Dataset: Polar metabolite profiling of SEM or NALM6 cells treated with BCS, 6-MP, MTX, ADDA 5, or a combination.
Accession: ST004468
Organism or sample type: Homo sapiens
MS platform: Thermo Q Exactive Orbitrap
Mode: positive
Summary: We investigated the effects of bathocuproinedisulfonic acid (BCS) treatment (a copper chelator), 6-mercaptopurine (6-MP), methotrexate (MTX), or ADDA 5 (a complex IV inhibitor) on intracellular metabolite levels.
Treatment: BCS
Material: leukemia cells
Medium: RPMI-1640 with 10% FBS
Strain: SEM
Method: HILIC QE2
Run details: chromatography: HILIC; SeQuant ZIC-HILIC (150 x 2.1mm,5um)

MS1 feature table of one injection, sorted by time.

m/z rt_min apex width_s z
245.113 6.09 1.9e5 26 -
339.027 6.09 1.5e5 38 -
272.124 6.09 1.1e5 44 -
275.069 6.09 9.3e4 9 -
317.134 6.11 1.3e5 29 -
796.619 6.11 9.4e4 31 -
441.059 6.11 9.2e4 22 -
434.935 6.14 4.1e5 67 1
299.123 6.14 3.8e5 20 -
263.102 6.14 1.4e5 19 -
270.060 6.14 9.4e4 28 -
275.123 6.16 9.8e5 38 1
215.131 6.16 1.8e5 19 -
251.102 6.16 1.6e5 26 -
125.023 6.16 1.6e5 26 -
143.034 6.16 1.5e5 44 -
188.067 6.16 1.2e5 9 -
391.044 6.16 1.1e5 15 -
297.134 6.16 1.1e5 95 -
83.060 6.18 7.7e5 351 -
213.087 6.18 6.3e5 41 -
138.055 6.18 3.6e5 50 -
198.104 6.18 3.5e5 20 -
118.065 6.18 3.0e5 25 -
159.092 6.18 2.7e5 19 -
144.081 6.18 2.4e5 19 -
264.107 6.18 1.9e5 63 -
680.478 6.18 1.6e5 70 -
170.060 6.18 1.5e5 15 -
703.573 6.18 9.9e4 41 -
516.038 6.21 5.4e5 35 1
146.060 6.21 3.9e5 19 -
210.061 6.21 3.0e5 26 -
198.076 6.21 2.8e5 19 -
155.090 6.21 2.6e5 16 -
137.035 6.21 1.2e5 28 -
208.170 6.21 1.2e5 33 -
126.092 6.21 1.0e5 22 -
213.123 6.21 1.0e5 10 -
168.085 6.21 9.8e4 95 -
155.034 6.21 9.0e4 45 -
164.055 6.21 8.9e4 28 -
184.073 6.21 8.6e4 15 -
185.056 6.23 4.0e5 50 -
556.032 6.23 3.8e5 23 -
132.081 6.23 2.0e5 16 -
169.125 6.23 1.7e5 12 -
180.066 6.23 1.6e5 20 -
202.082 6.23 1.4e5 12 -
459.974 6.23 1.4e5 89 -
151.058 6.23 1.3e5 10 -
664.456 6.23 1.3e5 76 -
120.061 6.23 1.2e5 41 -
161.064 6.23 1.1e5 25 -
147.080 6.23 1.1e5 96 -
166.050 6.23 9.9e4 13 -
289.091 6.23 9.0e4 19 -
319.081 6.23 8.9e4 16 -
348.065 6.23 8.8e4 12 -
199.071 6.26 3.6e5 33 -
183.076 6.26 3.5e5 48 -
176.092 6.26 3.2e5 22 -
195.077 6.26 3.0e5 58 -
131.082 6.28 1.0e6 39 1
72.044 6.28 7.5e5 36 -
140.044 6.28 5.3e5 19 -
155.075 6.28 2.0e5 19 -
111.059 6.28 1.2e5 12 -
123.040 6.28 1.0e5 72 -
327.008 6.28 1.0e5 112 -
108.060 6.28 9.8e4 15 -
172.072 6.28 9.0e4 9 -
204.106 6.31 8.5e5 28 -
107.065 6.31 3.0e5 20 -
157.072 6.31 2.8e5 17 -
283.092 6.31 2.8e5 19 -
360.072 6.31 1.8e5 19 -
122.070 6.31 1.5e5 22 -
302.067 6.31 1.3e5 26 -
228.232 6.31 1.2e5 88 -
120.069 6.31 1.2e5 32 -
91.040 6.31 1.1e5 12 -
157.079 6.31 1.1e5 9 -
358.367 6.31 1.0e5 78 -
557.035 6.31 9.3e4 17 -
143.082 6.33 9.4e5 39 -
137.045 6.33 6.0e5 17 -
320.078 6.33 2.4e5 33 -
342.060 6.33 1.4e5 25 -
308.033 6.33 1.1e5 48 -
121.063 6.33 1.0e5 15 -
234.185 6.33 9.6e4 70 -
154.114 6.33 9.0e4 15 -
155.045 6.33 8.6e4 35 -
74.060 6.35 3.8e5 36 -
134.118 6.35 1.5e5 26 -
160.018 6.35 9.1e4 12 -
439.126 6.35 8.6e4 23 -
331.113 6.38 3.5e5 101 -
557.118 6.38 2.5e5 32 -
273.108 6.38 2.3e5 38 -
114.055 6.38 2.2e5 69 -
461.045 6.38 1.9e5 42 -
314.086 6.38 1.4e5 26 -
336.326 6.38 1.1e5 63 -
306.118 6.38 1.1e5 38 -
131.034 6.40 2.6e5 33 -
246.097 6.40 1.7e5 70 -
230.102 6.40 1.6e5 23 -
212.165 6.40 1.4e5 86 -
338.088 6.40 1.2e5 39 -
290.269 6.40 9.8e4 41 -
536.165 6.40 9.3e4 55 -
415.029 6.40 8.6e4 15 -
119.082 6.43 6.1e5 38 -
91.058 6.43 1.0e5 20 -
267.097 6.43 9.2e4 20 -
353.097 6.43 8.7e4 31 -
317.097 6.45 8.1e5 31 1
438.124 6.45 5.9e5 31 -
345.086 6.45 1.8e5 53 -
196.072 6.45 1.1e5 13 -
299.087 6.45 9.5e4 28 -
123.055 6.48 9.7e5 18 -
263.095 6.48 1.5e5 42 -
103.052 6.48 1.2e5 36 -
197.045 6.48 1.0e5 25 -
172.116 6.48 9.8e4 72 -
170.118 6.48 9.5e4 74 -
189.087 6.50 9.6e5 23 1
293.097 6.50 8.8e5 6 -
247.092 6.50 6.8e5 6 -
212.055 6.50 6.8e5 35 -
111.055 6.50 6.3e5 19 -
294.081 6.50 5.6e5 6 -
125.071 6.50 5.4e5 77 -
166.071 6.50 3.8e5 58 -
445.108 6.50 3.4e5 61 -
258.060 6.50 3.0e5 18 -
240.050 6.50 2.8e5 6 -
101.071 6.50 2.2e5 7 -
113.071 6.50 2.0e5 47 -
194.045 6.50 1.9e5 45 -
239.148 6.50 1.8e5 86 -
274.103 6.50 1.7e5 10 -
167.045 6.50 1.6e5 36 -
178.050 6.50 1.5e5 39 -
95.060 6.50 1.3e5 19 -
255.097 6.50 1.2e5 60 -
272.087 6.50 1.2e5 35 -
129.105 6.50 9.8e4 18 -
181.061 6.50 9.7e4 48 -
142.063 6.50 8.9e4 16 -
184.108 6.55 3.2e5 49 -
349.123 6.55 2.4e5 22 -
262.092 6.57 9.8e5 64 -
836.913 6.57 6.7e5 50 -
187.071 6.57 3.8e5 37 -
476.016 6.57 1.1e5 38 -
340.113 6.57 9.2e4 50 -
336.064 6.57 9.0e4 16 -
460.042 6.60 9.3e5 44 -
341.047 6.62 3.7e5 42 -
318.129 6.62 2.1e5 23 -
366.075 6.62 1.7e5 38 -
128.143 6.62 1.2e5 51 -
177.087 6.65 2.3e5 18 -
365.091 6.65 1.9e5 79 -
304.051 6.65 1.2e5 79 -
218.066 6.70 5.2e5 19 -
837.916 6.70 2.5e5 48 1
404.981 6.70 1.3e5 57 -
437.080 6.70 1.1e5 45 -
233.085 6.72 2.7e5 35 -
180.050 6.72 2.2e5 15 -
630.048 6.72 1.7e5 41 -
482.123 6.72 9.7e4 18 -
146.045 6.74 9.7e5 16 -
178.123 6.74 4.7e5 29 -
197.056 6.74 3.7e5 41 -
234.077 6.74 3.6e5 50 -
128.034 6.74 2.8e5 26 -
102.128 6.74 1.5e5 31 -
201.051 6.77 1.9e5 18 -
538.113 6.77 8.6e4 21 -
129.102 6.79 3.4e5 21 -
253.082 6.79 2.6e5 29 1
188.055 6.79 2.3e5 18 -
194.118 6.79 1.3e5 86 -
203.139 6.82 8.6e5 18 1
130.086 6.82 1.3e5 89 -
852.887 6.82 1.3e5 48 -
148.097 6.82 9.8e4 24 -
326.048 6.82 9.3e4 40 -
410.101 6.84 6.9e5 19 1
276.107 6.84 1.6e5 21 -
209.077 6.84 1.4e5 51 -
213.048 6.84 8.8e4 34 -
134.081 6.87 5.6e5 21 -
232.043 6.87 3.7e5 35 -
252.047 6.87 2.0e5 34 -
202.119 6.87 1.8e5 31 -
127.039 6.87 1.4e5 24 -
220.027 6.87 9.8e4 15 -
300.068 6.89 7.5e5 18 1
278.087 6.89 4.9e5 25 1
200.055 6.89 2.1e5 24 -
260.020 6.89 1.6e5 18 -
150.076 6.89 1.2e5 21 -
260.076 6.92 4.0e5 24 -
182.045 6.92 3.5e5 19 -
161.092 6.92 3.2e5 29 -
805.945 6.94 8.6e4 28 -
397.144 6.99 6.8e5 15 1
381.150 6.99 1.3e5 12 -
393.085 6.99 1.1e5 21 -
90.091 6.99 9.9e4 16 -
804.942 7.01 2.7e5 25 -
197.001 7.01 1.7e5 12 -
288.202 7.01 1.3e5 19 -
550.076 7.01 9.7e4 24 -
280.101 7.01 8.9e4 41 -
100.112 7.04 9.3e5 91 1
72.081 7.04 8.0e5 19 -
408.971 7.04 3.0e5 19 -
367.134 7.04 1.9e5 15 -
113.107 7.04 1.2e5 16 -
353.097 7.04 8.7e4 21 -
244.079 7.06 6.4e5 18 -
132.095 7.06 3.4e5 16 -
224.103 7.06 1.6e5 32 -
168.077 7.06 1.6e5 15 -
123.097 7.06 1.5e5 21 -
349.141 7.06 1.1e5 9 -
440.942 7.09 5.0e5 43 1
116.065 7.09 2.9e5 21 -
85.028 7.09 2.7e5 107 -
334.113 7.09 2.0e5 31 -
156.102 7.09 1.2e5 18 -
165.088 7.09 1.1e5 13 -
337.104 7.09 9.3e4 56 -
505.384 7.09 8.8e4 12 -
156.077 7.09 8.6e4 15 -
103.039 7.11 6.5e5 26 -
413.141 7.11 2.0e5 15 -
120.069 7.11 1.6e5 13 -
224.039 7.11 1.5e5 16 -
393.150 7.14 2.5e5 9 -
120.061 7.14 2.3e5 16 -
124.024 7.14 1.9e5 34 -
363.139 7.14 1.9e5 19 -
167.048 7.14 1.8e5 21 -
196.028 7.14 1.7e5 19 -
247.109 7.14 1.4e5 15 -
444.379 7.14 1.3e5 76 -
120.071 7.14 1.1e5 13 -
461.358 7.14 9.6e4 73 -
456.917 7.14 9.4e4 37 -
129.139 7.14 8.8e4 18 -
284.098 7.14 8.7e4 25 -
116.066 7.16 7.0e5 9 -
160.133 7.16 4.6e5 22 -
181.028 7.16 2.9e5 25 -
158.092 7.16 2.1e5 16 -
206.077 7.16 2.0e5 22 -
205.191 7.16 1.9e5 18 -
180.113 7.16 1.3e5 19 -
295.053 7.19 6.8e5 12 -
205.118 7.19 6.1e5 15 -
166.097 7.19 4.1e5 15 -
267.097 7.19 2.5e5 12 -
140.002 7.19 2.1e5 25 -
173.201 7.19 1.7e5 66 -
317.035 7.19 1.1e5 7 -
315.069 7.19 9.4e4 21 -
309.069 7.19 8.7e4 9 -
242.113 7.21 8.3e5 15 -
286.103 7.21 3.9e5 15 -
256.082 7.21 3.4e5 16 -
297.108 7.21 3.1e5 13 -
298.053 7.21 3.0e5 13 -
388.986 7.21 2.6e5 12 -
116.037 7.21 1.7e5 18 -
277.055 7.21 1.4e5 21 -
274.074 7.21 1.3e5 9 -
289.102 7.24 1.1e6 13 -
201.087 7.24 8.8e5 57 -
227.066 7.24 5.9e5 16 -
319.113 7.24 4.3e5 18 -
373.123 7.24 2.6e5 16 -
258.108 7.24 2.3e5 10 -
327.082 7.24 2.1e5 31 -
228.098 7.24 2.1e5 16 -
424.080 7.24 2.0e5 13 -
525.146 7.24 1.6e5 9 -
296.087 7.24 1.5e5 7 -
122.081 7.24 1.5e5 15 -
272.088 7.24 1.3e5 7 -
310.066 7.24 1.2e5 9 -
230.113 7.24 1.1e5 31 -
521.097 7.24 1.1e5 7 -
358.124 7.26 1.0e6 13 1
121.081 7.26 7.9e5 19 -
241.154 7.26 5.8e5 22 -
325.064 7.26 5.7e5 13 -
261.144 7.26 5.0e5 12 -
417.113 7.26 3.2e5 15 -
317.086 7.26 2.1e5 13 -
227.102 7.26 2.0e5 19 -
328.112 7.26 2.0e5 16 -
590.100 7.26 1.9e5 16 -
432.149 7.26 1.9e5 9 -
375.102 7.26 1.7e5 22 -
284.076 7.26 1.6e5 18 -
81.045 7.26 1.6e5 15 -
400.081 7.26 1.5e5 10 -
778.514 7.26 1.4e5 13 -
653.102 7.26 1.0e5 9 -
121.040 7.28 5.8e5 13 -
124.063 7.28 5.7e5 15 -
371.053 7.28 5.2e5 13 -
149.071 7.28 4.6e5 18 -
482.086 7.28 4.1e5 15 -
367.005 7.28 3.4e5 13 -
409.085 7.28 3.4e5 16 -
248.112 7.28 2.9e5 16 -
217.118 7.28 2.9e5 15 -
341.097 7.28 2.9e5 18 -
187.108 7.28 2.5e5 13 -
476.036 7.28 2.4e5 10 -
373.087 7.28 2.2e5 13 -
559.997 7.28 1.9e5 12 -
401.082 7.28 1.9e5 12 -
350.059 7.28 1.9e5 12 -
130.123 7.28 1.7e5 25 -
457.064 7.28 1.5e5 10 -
636.039 7.28 1.5e5 6 -
272.124 7.28 1.5e5 13 -
226.071 7.28 1.4e5 22 -
540.092 7.28 1.3e5 10 -
314.086 7.28 1.2e5 23 -
176.128 7.28 1.2e5 6 -
168.069 7.28 1.1e5 18 -
401.118 7.28 1.1e5 9 -
454.055 7.31 8.5e5 13 1
199.071 7.31 6.3e5 15 -
213.087 7.31 6.2e5 19 -
415.080 7.31 6.0e5 16 1
297.069 7.31 5.5e5 15 -
344.108 7.31 5.5e5 18 -
195.077 7.31 5.5e5 16 -
328.063 7.31 5.3e5 13 -
361.123 7.31 5.2e5 16 -
243.097 7.31 5.0e5 19 -
399.103 7.31 4.7e5 15 -
186.040 7.31 4.2e5 16 -
176.092 7.31 3.9e5 19 -
308.097 7.31 3.6e5 15 -
391.097 7.31 3.6e5 13 -
190.107 7.31 3.5e5 28 -
421.144 7.31 3.4e5 10 -
772.066 7.31 3.3e5 13 -
425.139 7.31 3.3e5 12 -
385.087 7.31 3.2e5 16 -
154.050 7.31 3.2e5 177 -
241.082 7.31 2.9e5 18 -
512.097 7.31 2.7e5 16 -
137.035 7.31 2.4e5 13 -
143.045 7.31 2.4e5 18 -
334.076 7.31 2.3e5 13 -
367.059 7.31 2.3e5 15 -
640.034 7.31 2.1e5 9 -
524.043 7.31 2.1e5 9 -
345.092 7.31 2.0e5 15 -
313.066 7.31 1.9e5 10 -
391.134 7.31 1.9e5 12 -
166.050 7.31 1.9e5 50 -
357.092 7.31 1.9e5 16 -
468.124 7.31 1.8e5 10 -
244.093 7.31 1.8e5 90 -
176.038 7.31 1.7e5 7 -
210.040 7.31 1.7e5 18 -
163.112 7.31 1.6e5 28 -
515.060 7.31 1.5e5 10 -
386.118 7.31 1.4e5 15 -
255.061 7.31 1.3e5 9 -
354.102 7.31 1.3e5 12 -
340.113 7.31 1.3e5 12 -
344.097 7.31 1.3e5 51 -
245.113 7.31 1.2e5 13 -
346.076 7.31 1.2e5 18 -
356.108 7.31 1.2e5 13 -
542.960 7.31 1.1e5 10 -
223.071 7.31 1.1e5 10 -
136.039 7.31 1.1e5 25 -
179.081 7.31 1.1e5 10 -
121.087 7.31 1.0e5 10 -
415.097 7.33 5.1e5 15 -
194.048 7.33 4.7e5 15 -
175.071 7.33 4.3e5 19 -
